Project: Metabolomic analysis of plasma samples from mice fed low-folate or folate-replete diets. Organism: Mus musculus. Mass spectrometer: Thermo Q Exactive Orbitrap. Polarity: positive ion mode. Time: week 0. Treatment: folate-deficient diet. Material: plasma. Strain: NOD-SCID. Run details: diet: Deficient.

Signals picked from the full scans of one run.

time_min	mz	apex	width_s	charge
14.22	931.094	9.3e4	11	-
14.24	931.490	1.1e5	10	-
14.26	910.130	2.1e5	5	-
14.26	138.105	1.6e5	19	-
14.28	845.047	1.8e5	18	-
14.28	975.211	1.5e5	8	-
14.28	776.077	1.1e5	14	-
14.28	259.075	9.8e4	24	-
14.32	975.491	1.4e5	12	-
14.32	845.249	1.2e5	16	-
14.32	877.861	1.2e5	21	-
14.36	844.849	1.2e5	11	-
14.42	731.553	9.5e4	12	-
14.46	889.819	1.0e5	19	-
14.50	849.339	1.2e5	18	-
14.52	659.376	1.4e5	21	-
14.52	877.661	1.1e5	16	-
14.52	768.936	9.0e4	13	-
14.54	189.135	3.6e5	21	-
14.54	659.519	1.6e5	16	-
14.54	889.318	1.2e5	16	-
14.56	769.103	1.3e5	16	2
14.56	849.840	1.1e5	19	-
14.56	803.848	1.0e5	18	-
14.58	922.923	1.0e5	23	-
14.60	714.739	1.2e5	13	-
14.60	803.647	1.1e5	23	-
14.60	724.409	1.1e5	22	-
14.62	803.446	9.3e4	11	-
14.62	853.431	9.2e4	27	-
14.64	769.270	1.2e5	21	-
14.64	890.320	1.1e5	24	-
14.66	868.890	1.1e5	16	-
14.66	910.194	9.2e4	16	-
14.70	813.618	1.3e5	9	-
14.76	714.569	1.2e5	16	-
14.85	835.604	9.2e4	13	-
14.87	290.087	1.9e5	111	-
14.89	138.055	2.3e5	153	-
14.97	674.231	1.5e5	62	-
15.05	142.948	1.1e5	197	-
15.07	673.229	4.5e5	119	-
15.07	839.641	1.1e5	17	-
15.23	212.084	1.4e5	37	-
15.23	141.051	1.1e5	159	-
15.25	220.925	9.6e4	195	-
15.39	751.494	1.0e5	13	-
15.45	659.519	1.2e5	12	-
15.45	984.373	1.0e5	9	-
15.47	391.960	1.1e5	165	-
15.64	396.915	1.4e5	167	-
15.76	284.870	2.4e5	18	-
15.78	262.888	5.0e5	17	-
15.80	257.932	7.6e5	17	-
15.82	342.854	9.2e4	15	-
15.84	308.090	9.0e4	57	-
15.86	337.898	2.0e5	17	-
15.92	73.065	9.9e5	348	-
15.92	97.991	1.5e5	239	-
15.92	274.931	1.2e5	124	-
15.94	212.177	1.0e5	52	-
15.94	813.682	9.3e4	35	-
15.96	261.121	1.1e5	141	-
15.98	212.081	1.0e5	67	-
15.98	133.097	8.9e4	147	-
16.02	123.040	2.7e5	372	-
16.02	193.133	1.2e5	180	-
16.02	212.014	1.1e5	17	-
16.06	139.018	8.9e4	195	-
16.22	230.140	2.5e5	189	-
16.29	128.071	8.9e4	214	-
16.33	165.088	1.5e5	135	-
16.33	86.060	1.2e5	176	-
16.33	164.067	1.1e5	191	-
16.33	233.967	8.9e4	92	-
16.33	322.910	8.8e4	117	-
16.39	104.071	3.2e5	128	-
16.51	400.243	1.6e5	208	-
16.51	311.944	9.8e4	185	-
16.53	149.060	9.2e4	151	-
16.55	212.012	1.0e5	21	-
16.59	400.887	8.8e4	190	-
16.67	156.077	4.7e5	151	-
16.69	168.069	3.5e5	69	-
16.73	172.116	1.3e5	160	-
16.77	278.903	8.9e4	171	-
16.79	239.139	4.3e5	176	-
16.83	213.094	2.0e5	143	-
16.83	109.101	1.4e5	158	-
16.85	212.084	2.9e5	146	-
16.85	228.196	2.8e5	192	-
16.85	154.044	9.0e4	135	-
16.87	241.154	1.1e5	135	-
16.87	205.086	1.0e5	170	-
16.89	212.015	1.0e5	23	-
16.91	166.097	1.5e5	156	-
16.97	172.133	6.8e5	153	-
16.97	139.050	1.1e5	136	-
16.97	110.071	9.3e4	49	-
16.97	105.954	9.1e4	132	-
16.97	189.113	8.9e4	187	-
17.01	304.899	1.2e5	174	-
17.01	74.096	8.8e4	146	-
17.05	215.094	1.5e5	130	-
17.07	163.133	8.9e4	213	-
17.09	146.980	8.7e5	189	-
17.09	233.915	2.3e5	129	-
17.09	193.095	1.7e5	108	-
17.12	276.195	3.3e5	174	-
17.12	235.913	2.2e5	126	-
17.12	257.149	1.1e5	138	-
17.14	212.109	1.3e5	123	-
17.14	382.876	1.2e5	176	-
17.16	212.103	2.2e5	123	-
17.16	158.154	1.7e5	155	-
17.22	168.138	1.7e5	144	-
17.22	351.937	1.1e5	141	-
17.24	214.099	3.2e5	128	-
17.24	145.985	1.0e5	143	-
17.28	103.955	1.6e5	155	-
17.28	143.040	1.6e5	129	-
17.28	300.885	9.2e4	9	-
17.30	212.013	1.2e5	21	-
17.34	125.071	5.7e5	295	-
17.36	162.929	1.1e5	117	-
17.38	194.085	2.7e5	140	-
17.38	212.177	1.1e5	22	-
17.42	374.903	1.8e5	91	-
17.44	252.049	1.5e5	101	-
17.46	445.164	1.9e5	80	-
17.48	251.054	1.4e5	87	-
17.52	146.165	8.9e4	48	-
17.54	144.927	4.8e5	49	-
17.54	212.015	9.9e4	19	-
17.56	186.944	2.3e5	32	-
17.56	202.922	2.2e5	41	-
17.56	226.936	1.2e5	19	-
17.56	268.893	1.2e5	23	-
17.56	186.124	1.2e5	135	-
17.56	296.926	9.6e4	43	-
17.56	202.934	9.2e4	15	-
17.58	164.930	1.5e5	83	-
17.58	250.891	1.3e5	12	-
17.58	226.904	1.0e5	10	-
17.60	290.884	1.3e5	8	-
17.60	292.908	1.2e5	11	-
17.60	186.912	1.2e5	15	-
17.60	308.886	1.0e5	7	-
17.60	171.138	8.8e4	199	-
17.62	405.199	3.4e5	94	1
17.62	374.857	9.4e4	5	-
17.66	123.964	1.2e5	130	-
17.70	202.180	2.0e5	262	-
17.70	316.188	9.2e4	10	-
17.72	140.971	1.3e5	12	-
17.74	199.180	9.4e4	194	-
17.76	128.914	7.9e5	6	-
17.78	128.991	1.1e6	6	-
17.78	203.223	3.4e5	174	-
17.78	236.073	3.2e5	133	-
17.78	979.764	1.9e5	9	-
17.80	128.936	4.1e5	16	-
17.80	194.115	3.7e5	35	-
17.80	165.113	1.5e5	146	-
17.82	553.312	3.5e5	9	-
17.82	136.022	2.3e5	10	-
17.82	421.870	2.1e5	10	-
17.82	320.904	2.0e5	17	-
17.82	235.128	1.7e5	27	-
17.84	968.775	7.6e5	16	-
17.84	252.025	5.8e5	28	-
17.84	447.347	4.0e5	15	-
17.84	778.828	3.9e5	15	-
17.84	637.794	3.6e5	15	-
17.84	404.886	3.0e5	17	-
17.84	433.330	2.4e5	501	-
17.84	781.301	1.9e5	9	-
17.84	214.028	1.8e5	8	-
17.84	549.868	1.4e5	7	-
17.86	393.863	1.1e6	15	-
17.86	625.785	1.0e6	14	-
17.86	665.819	1.0e6	15	-
17.86	497.855	9.9e5	14	-
17.86	594.802	9.2e5	15	-
17.86	487.842	9.1e5	15	-
17.86	128.938	4.8e5	17	-
17.86	897.756	4.7e5	13	-
17.86	610.864	4.3e5	16	-
17.86	866.758	4.2e5	15	-
17.86	932.701	4.0e5	15	-
17.86	593.831	3.9e5	15	1
17.86	970.745	3.8e5	10	-
17.86	700.764	3.8e5	7	-
17.86	689.772	3.7e5	11	-
17.86	793.764	3.6e5	17	-
17.86	773.755	3.5e5	13	-
17.86	624.329	2.9e5	13	-
17.86	234.825	2.9e5	7	-
17.86	504.849	2.8e5	17	-
17.86	84.963	2.7e5	5	-
